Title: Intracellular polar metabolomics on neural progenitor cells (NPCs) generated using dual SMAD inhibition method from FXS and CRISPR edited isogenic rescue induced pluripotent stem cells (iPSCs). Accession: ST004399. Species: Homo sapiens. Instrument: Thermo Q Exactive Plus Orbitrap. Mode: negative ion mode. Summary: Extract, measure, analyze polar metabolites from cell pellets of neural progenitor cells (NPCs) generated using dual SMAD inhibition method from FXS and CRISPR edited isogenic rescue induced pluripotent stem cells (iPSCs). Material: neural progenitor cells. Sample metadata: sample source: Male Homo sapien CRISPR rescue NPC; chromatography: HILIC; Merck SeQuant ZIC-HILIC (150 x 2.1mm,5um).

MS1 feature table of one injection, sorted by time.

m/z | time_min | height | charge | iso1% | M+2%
201.089 | 3.27 | 1.6e5 | - | - | -
100.003 | 3.27 | 1.6e5 | - | - | -
190.061 | 3.27 | 1.5e5 | - | - | -
197.083 | 3.27 | 1.5e5 | - | - | -
218.104 | 3.27 | 1.5e5 | - | - | -
135.038 | 3.27 | 1.5e5 | - | - | -
269.116 | 3.27 | 1.4e5 | - | - | -
178.073 | 3.27 | 1.4e5 | - | - | -
244.084 | 3.27 | 1.3e5 | - | - | -
146.046 | 3.27 | 1.3e5 | - | - | -
131.043 | 3.27 | 1.3e5 | - | - | -
126.030 | 3.27 | 1.3e5 | - | - | -
257.116 | 3.27 | 1.2e5 | - | - | -
240.100 | 3.27 | 1.2e5 | - | - | -
149.071 | 3.27 | 1.1e5 | - | - | -
249.089 | 3.27 | 1.1e5 | - | - | -
222.078 | 3.27 | 1.0e5 | - | - | -
181.050 | 3.27 | 1.0e5 | - | - | -
282.111 | 3.27 | 9.8e4 | - | - | -
141.029 | 3.27 | 9.8e4 | - | - | -
197.092 | 3.27 | 9.3e4 | - | - | -
155.045 | 3.27 | 9.1e4 | - | - | -
253.121 | 3.27 | 8.9e4 | - | - | -
259.095 | 3.27 | 8.8e4 | - | - | -
238.085 | 3.27 | 8.7e4 | - | - | -
215.057 | 3.27 | 8.4e4 | - | - | -
268.096 | 3.27 | 8.4e4 | - | - | -
107.060 | 3.27 | 8.2e4 | - | - | -
116.070 | 3.29 | 1.3e5 | - | - | -
181.071 | 3.29 | 8.9e4 | - | - | -
170.081 | 3.29 | 8.1e4 | - | - | -
210.931 | 3.31 | 9.2e4 | - | - | -
146.027 | 3.34 | 1.4e5 | - | - | -
158.081 | 3.34 | 1.2e5 | - | - | -
124.990 | 3.36 | 1.2e5 | - | - | -
103.002 | 3.36 | 8.0e4 | - | - | -
204.033 | 3.39 | 8.9e4 | - | - | -
84.044 | 3.39 | 8.4e4 | - | - | -
143.070 | 3.39 | 8.1e4 | - | - | -
139.039 | 3.39 | 8.0e4 | - | - | -
186.041 | 3.41 | 1.1e5 | - | - | -
168.029 | 3.41 | 9.8e4 | - | - | -
174.022 | 3.43 | 3.6e5 | - | - | -
140.034 | 3.43 | 3.3e5 | - | - | -
135.970 | 3.43 | 3.0e5 | - | - | -
185.111 | 3.43 | 1.1e5 | - | - | -
202.017 | 3.43 | 1.1e5 | - | - | -
179.034 | 3.43 | 8.2e4 | - | - | -
175.025 | 3.46 | 1.0e5 | - | - | -
123.066 | 3.46 | 9.5e4 | - | - | -
127.003 | 3.46 | 9.0e4 | - | - | -
106.036 | 3.46 | 8.4e4 | - | - | -
126.030 | 3.46 | 8.3e4 | - | - | -
117.054 | 3.48 | 1.8e5 | - | - | -
347.988 | 3.48 | 1.3e5 | - | - | -
136.990 | 3.48 | 8.1e4 | - | - | -
76.003 | 3.53 | 4.9e5 | - | - | -
94.040 | 3.53 | 1.6e5 | - | - | -
100.998 | 3.53 | 1.4e5 | - | - | -
104.024 | 3.53 | 1.4e5 | - | - | -
103.998 | 3.55 | 8.4e4 | - | - | -
144.066 | 3.58 | 1.1e5 | - | - | -
227.104 | 3.60 | 2.1e5 | - | - | -
203.001 | 3.60 | 1.8e5 | - | - | -
180.077 | 3.60 | 1.5e5 | - | - | -
123.066 | 3.60 | 1.3e5 | - | - | -
146.046 | 3.60 | 1.3e5 | - | - | -
92.032 | 3.60 | 1.2e5 | - | - | -
264.100 | 3.60 | 1.2e5 | - | - | -
220.083 | 3.60 | 1.1e5 | - | - | -
123.030 | 3.60 | 1.1e5 | - | - | -
141.029 | 3.60 | 1.1e5 | - | - | -
114.935 | 3.60 | 1.1e5 | - | - | -
820.572 | 3.60 | 1.1e5 | - | - | -
154.061 | 3.60 | 1.0e5 | - | - | -
149.082 | 3.60 | 9.5e4 | - | - | -
215.057 | 3.60 | 9.3e4 | - | - | -
176.093 | 3.60 | 9.3e4 | - | - | -
90.970 | 3.60 | 8.8e4 | - | - | -
171.077 | 3.60 | 8.2e4 | - | - | -
213.089 | 3.62 | 5.4e5 | - | - | -
116.024 | 3.62 | 4.2e5 | - | - | -
89.013 | 3.62 | 2.9e5 | - | - | -
156.056 | 3.62 | 2.8e5 | - | - | -
162.030 | 3.62 | 2.1e5 | - | - | -
158.035 | 3.62 | 2.1e5 | - | - | -
199.073 | 3.62 | 2.0e5 | - | - | -
155.035 | 3.62 | 2.0e5 | - | - | -
172.070 | 3.62 | 1.6e5 | - | - | -
201.089 | 3.62 | 1.6e5 | - | - | -
149.035 | 3.62 | 1.4e5 | - | - | -
115.029 | 3.62 | 1.4e5 | - | - | -
189.041 | 3.62 | 1.2e5 | - | - | -
119.043 | 3.62 | 1.1e5 | - | - | -
180.041 | 3.62 | 8.8e4 | - | - | -
175.025 | 3.62 | 8.7e4 | - | - | -
122.054 | 3.62 | 8.1e4 | - | - | -
149.071 | 3.62 | 8.0e4 | - | - | -
87.044 | 3.65 | 8.5e5 | - | - | -
93.044 | 3.65 | 3.1e5 | - | - | -
80.964 | 3.67 | 8.2e5 | - | - | -
133.991 | 3.67 | 4.8e5 | - | - | -
154.983 | 3.67 | 1.9e5 | - | - | -
197.092 | 3.67 | 8.0e4 | - | - | -
138.055 | 3.72 | 1.9e5 | - | - | -
177.022 | 3.72 | 1.5e5 | - | - | -
219.088 | 3.72 | 9.6e4 | - | - | -
150.055 | 3.74 | 7.2e5 | - | - | -
108.055 | 3.74 | 5.6e5 | - | - | -
133.059 | 3.74 | 3.9e5 | - | - | -
200.093 | 3.74 | 3.8e5 | - | - | -
158.071 | 3.74 | 3.1e5 | - | - | -
119.060 | 3.74 | 3.1e5 | - | - | -
212.094 | 3.74 | 3.1e5 | - | - | -
147.030 | 3.74 | 2.7e5 | - | - | -
98.035 | 3.74 | 2.3e5 | - | - | -
176.046 | 3.74 | 2.1e5 | - | - | -
167.057 | 3.74 | 1.9e5 | - | - | -
115.014 | 3.74 | 1.9e5 | - | - | -
97.003 | 3.74 | 1.9e5 | - | - | -
84.027 | 3.74 | 1.8e5 | - | - | -
218.104 | 3.74 | 1.7e5 | - | - | -
230.068 | 3.74 | 1.7e5 | - | - | -
94.040 | 3.74 | 1.7e5 | - | - | -
104.024 | 3.74 | 1.6e5 | - | - | -
123.030 | 3.74 | 1.5e5 | - | - | -
117.045 | 3.74 | 1.5e5 | - | - | -
137.071 | 3.74 | 1.5e5 | - | - | -
162.041 | 3.74 | 1.5e5 | - | - | -
144.019 | 3.74 | 1.4e5 | - | - | -
127.039 | 3.74 | 1.4e5 | - | - | -
212.057 | 3.74 | 1.3e5 | - | - | -
158.054 | 3.74 | 1.3e5 | - | - | -
218.068 | 3.74 | 1.3e5 | - | - | -
178.072 | 3.74 | 1.3e5 | - | - | -
79.029 | 3.74 | 1.3e5 | - | - | -
106.036 | 3.74 | 1.3e5 | - | - | -
149.054 | 3.74 | 1.3e5 | - | - | -
190.061 | 3.74 | 1.2e5 | - | - | -
135.038 | 3.74 | 1.2e5 | - | - | -
227.068 | 3.74 | 1.2e5 | - | - | -
122.060 | 3.74 | 1.2e5 | - | - | -
187.098 | 3.74 | 1.2e5 | - | - | -
197.082 | 3.74 | 1.2e5 | - | - | -
187.073 | 3.74 | 1.1e5 | - | - | -
187.081 | 3.74 | 1.1e5 | - | - | -
149.082 | 3.74 | 1.1e5 | - | - | -
226.109 | 3.74 | 1.0e5 | - | - | -
197.057 | 3.74 | 1.0e5 | - | - | -
126.030 | 3.74 | 9.9e4 | - | - | -
151.070 | 3.74 | 9.5e4 | - | - | -
207.088 | 3.74 | 9.5e4 | - | - | -
155.045 | 3.74 | 9.4e4 | - | - | -
154.061 | 3.74 | 9.3e4 | - | - | -
278.116 | 3.74 | 9.1e4 | - | - | -
189.089 | 3.74 | 8.3e4 | - | - | -
154.050 | 3.74 | 8.0e4 | - | - | -
166.050 | 3.77 | 2.6e5 | - | - | -
113.034 | 3.77 | 2.2e5 | - | - | -
100.998 | 3.77 | 1.4e5 | - | - | -
76.987 | 3.77 | 8.8e4 | - | - | -
139.014 | 3.77 | 8.7e4 | - | - | -
75.007 | 3.79 | 9.6e5 | - | - | -
208.934 | 3.79 | 2.3e5 | - | - | -
210.931 | 3.79 | 8.3e4 | - | - | -
127.003 | 3.82 | 9.8e4 | - | - | -
197.093 | 3.82 | 8.0e4 | - | - | -
106.980 | 3.84 | 6.1e5 | - | - | -
121.028 | 3.84 | 2.1e5 | - | - | -
145.013 | 3.86 | 1.8e5 | - | - | -
158.054 | 3.86 | 1.3e5 | - | - | -
181.051 | 3.86 | 1.2e5 | - | - | -
215.057 | 3.86 | 1.0e5 | - | - | -
114.935 | 3.86 | 8.6e4 | - | - | -
187.073 | 3.89 | 1.3e5 | - | - | -
213.078 | 3.89 | 1.2e5 | - | - | -
137.046 | 3.89 | 9.8e4 | - | - | -
193.036 | 3.89 | 9.4e4 | - | - | -
186.041 | 3.89 | 8.9e4 | - | - | -
160.070 | 3.89 | 8.7e4 | - | - | -
117.045 | 3.91 | 9.8e4 | - | - | -
136.990 | 3.94 | 1.4e5 | - | - | -
154.061 | 3.94 | 1.1e5 | - | - | -
210.931 | 3.94 | 1.1e5 | - | - | -
114.935 | 3.94 | 1.1e5 | - | - | -
131.043 | 3.94 | 8.2e4 | - | - | -
117.927 | 3.96 | 8.1e4 | - | - | -
192.033 | 3.98 | 9.1e5 | - | - | -
114.055 | 3.98 | 2.9e5 | - | - | -
131.035 | 4.01 | 9.6e5 | - | - | -
84.044 | 4.01 | 2.3e5 | - | - | -
120.065 | 4.03 | 5.5e5 | - | - | -
310.902 | 4.03 | 2.2e5 | - | - | -
335.989 | 4.03 | 1.8e5 | - | - | -
233.924 | 4.03 | 1.5e5 | - | - | -
163.025 | 4.03 | 1.5e5 | - | - | -
164.018 | 4.03 | 1.2e5 | - | - | -
286.912 | 4.03 | 1.1e5 | - | - | -
220.028 | 4.06 | 5.4e5 | - | - | -
156.943 | 4.06 | 1.4e5 | - | - | -
